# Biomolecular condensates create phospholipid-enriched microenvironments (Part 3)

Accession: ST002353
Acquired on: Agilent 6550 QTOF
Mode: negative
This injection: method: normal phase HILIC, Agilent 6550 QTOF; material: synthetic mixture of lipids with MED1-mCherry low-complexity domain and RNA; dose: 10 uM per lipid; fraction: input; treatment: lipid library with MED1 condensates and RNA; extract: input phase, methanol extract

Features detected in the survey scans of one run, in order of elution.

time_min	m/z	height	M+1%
18.61	249.972	5.3e3	-
18.62	286.912	3.2e4	-
18.62	136.992	1.7e4	-
18.62	288.910	1.4e4	-
18.62	155.948	1.2e4	-
18.62	326.991	1.0e4	-
18.62	300.928	7.1e3	-
18.62	371.868	6.5e3	-
18.62	280.973	5.1e3	-
18.62	294.945	4.8e3	-
18.62	175.955	4.7e3	-
18.62	241.004	4.2e3	-
18.64	349.062	1.3e4	-
18.64	182.987	8.0e3	-
18.64	364.891	7.9e3	-
18.64	207.139	7.2e3	-
18.64	224.948	6.9e3	-
18.64	457.229	6.5e3	-
18.64	105.017	4.9e3	-
18.66	210.932	3.2e4	-
18.66	117.020	2.7e4	-
18.66	162.983	1.7e4	-
18.66	531.977	1.2e4	-
18.66	137.992	1.2e4	-
18.66	130.993	1.2e4	-
18.66	306.962	1.1e4	-
18.66	131.035	1.1e4	-
18.66	311.902	1.1e4	-
18.66	352.215	6.4e3	-
18.66	316.934	5.7e3	-
18.66	293.946	5.5e3	-
18.66	378.944	5.3e3	-
18.66	154.011	4.3e3	-
18.68	276.991	1.3e4	-
18.68	167.019	1.0e4	-
18.68	156.946	9.4e3	-
18.68	209.935	8.9e3	-
18.68	120.960	7.1e3	-
18.68	261.009	6.8e3	-
18.68	255.962	6.3e3	-
18.68	372.867	6.1e3	-
18.68	272.994	5.8e3	-
18.68	419.028	5.7e3	-
18.68	487.028	4.5e3	-
18.69	327.081	3.0e4	-
18.69	90.986	1.6e4	-
18.69	312.900	9.2e3	-
18.69	324.919	7.6e3	-
18.69	241.108	7.3e3	-
18.69	351.221	7.0e3	-
18.69	73.030	6.2e3	-
18.69	137.027	5.7e3	-
18.69	227.040	5.6e3	-
18.69	157.088	4.7e3	-
18.71	168.989	1.9e4	-
18.71	103.004	1.6e4	-
18.71	42.999	1.5e4	-
18.71	95.980	1.5e4	-
18.71	247.941	1.3e4	-
18.71	139.997	8.5e3	-
18.71	34.968	8.3e3	-
18.71	192.992	6.8e3	-
18.71	199.009	6.4e3	-
18.71	285.004	5.2e3	-
18.72	121.031	1.4e4	-
18.72	120.977	8.9e3	-
18.72	235.005	7.6e3	-
18.72	238.981	7.2e3	-
18.74	171.068	2.3e4	-
18.74	116.928	1.2e4	-
18.74	100.934	8.8e3	-
18.74	452.004	7.9e3	-
18.74	214.969	6.8e3	-
18.74	474.848	6.7e3	-
18.74	92.996	6.1e3	-
18.76	248.940	1.6e4	-
18.76	456.001	9.0e3	-
18.76	267.013	7.6e3	-
18.77	293.891	1.3e4	-
18.77	290.950	9.8e3	-
18.77	306.908	8.9e3	-
18.77	379.252	8.8e3	-
18.79	170.082	1.4e4	-
18.79	152.007	9.3e3	-
18.81	314.928	3.2e4	-
18.81	370.869	2.4e4	-
18.81	170.991	1.1e4	-
18.82	418.031	2.4e4	-
18.82	455.001	2.2e4	-
18.82	417.071	1.3e4	-
18.86	244.985	2.2e4	-
18.87	156.003	2.8e4	-
18.89	338.899	1.3e4	-
18.91	346.000	3.1e4	-
18.94	319.115	3.1e4	-
18.96	316.044	3.5e4	-
19.11	212.972	2.3e4	-
19.17	194.906	2.5e4	-
19.17	88.988	2.2e4	-
19.19	215.067	2.2e4	-
19.24	261.073	2.9e4	-
19.32	234.923	2.4e4	-
19.47	288.951	3.5e4	-
19.62	271.941	2.4e4	-
20.15	369.060	3.2e4	-
20.33	316.044	2.2e4	-
20.58	473.034	3.4e4	-
20.63	316.045	2.5e4	-
20.71	491.045	2.5e4	-
20.74	1034.991	2.6e4	-
21.12	232.979	2.0e4	-
21.30	442.870	2.1e4	-
21.50	260.955	2.0e4	-
21.57	156.003	2.6e4	-
21.65	123.013	2.1e4	-
21.87	123.012	2.1e4	-
21.93	650.101	2.0e4	-
21.93	491.045	1.9e4	-
22.02	145.540	2.3e4	-
22.35	289.951	1.7e4	-
22.36	285.989	2.4e4	-
22.45	289.272	2.4e4	-
22.56	396.867	2.9e4	-
22.71	383.904	1.6e4	-
22.73	563.857	1.6e4	-
22.74	376.909	1.7e4	-
22.78	694.827	1.5e4	-
22.79	366.927	2.0e4	-
22.79	546.847	1.3e4	-
22.79	277.932	1.3e4	-
22.81	318.889	1.4e4	-
22.83	294.890	2.0e4	-
22.83	647.825	1.7e4	-
22.84	168.965	1.9e4	-
22.84	558.862	1.5e4	-
22.88	770.805	1.2e4	-
22.89	274.935	3.2e4	-
22.89	586.859	2.9e4	-
22.89	455.889	1.6e4	-
22.89	564.855	1.1e4	-
22.89	306.909	1.1e4	-
22.91	648.822	2.2e4	-
22.91	665.834	2.1e4	-
22.91	188.972	1.6e4	-
22.93	247.941	2.4e4	-
22.93	339.899	1.2e4	-
22.94	561.860	2.7e4	-
22.94	409.936	1.5e4	-
22.94	370.869	1.2e4	-
22.94	501.373	1.0e4	-
22.96	273.937	3.7e4	-
22.96	543.851	3.1e4	-
22.96	590.852	2.8e4	-
22.96	602.869	2.8e4	-
22.96	173.958	2.6e4	-
22.96	232.979	2.5e4	-
22.96	392.928	1.5e4	-
22.96	664.836	1.1e4	-
22.96	452.003	9.5e3	-
22.98	363.933	2.7e4	-
22.98	293.891	2.4e4	-
22.98	500.888	2.0e4	-
22.98	690.833	1.8e4	-
22.98	795.804	1.8e4	-
22.98	311.903	1.6e4	-
22.98	375.902	1.4e4	-
22.98	465.873	1.0e4	-
22.98	613.852	9.9e3	-
22.98	440.381	9.1e3	-
22.99	666.831	2.6e4	50
22.99	361.899	2.0e4	-
22.99	604.862	1.4e4	-
22.99	427.383	1.2e4	-
22.99	425.911	1.1e4	-
22.99	374.897	9.2e3	-
22.99	542.854	8.9e3	-
23.01	691.830	3.6e4	-
23.01	453.894	2.4e4	-
23.01	353.911	1.5e4	-
23.01	560.863	1.4e4	-
23.01	456.887	1.3e4	-
23.01	709.835	1.1e4	-
23.01	468.903	9.7e3	-
23.01	438.881	9.7e3	-
23.01	707.840	8.5e3	-
23.01	261.918	8.3e3	-
23.02	407.940	2.3e4	-
23.02	378.942	2.0e4	-
23.02	278.929	1.5e4	-
23.02	649.822	1.2e4	-
23.02	794.806	1.1e4	-
23.02	375.396	9.1e3	-
23.02	434.886	9.0e3	-
23.04	442.871	3.0e4	-
23.04	309.171	1.3e4	-
23.04	511.912	1.2e4	-
23.04	479.370	9.7e3	-
23.04	397.913	9.5e3	-
23.04	552.861	8.9e3	-
23.04	428.381	8.5e3	-
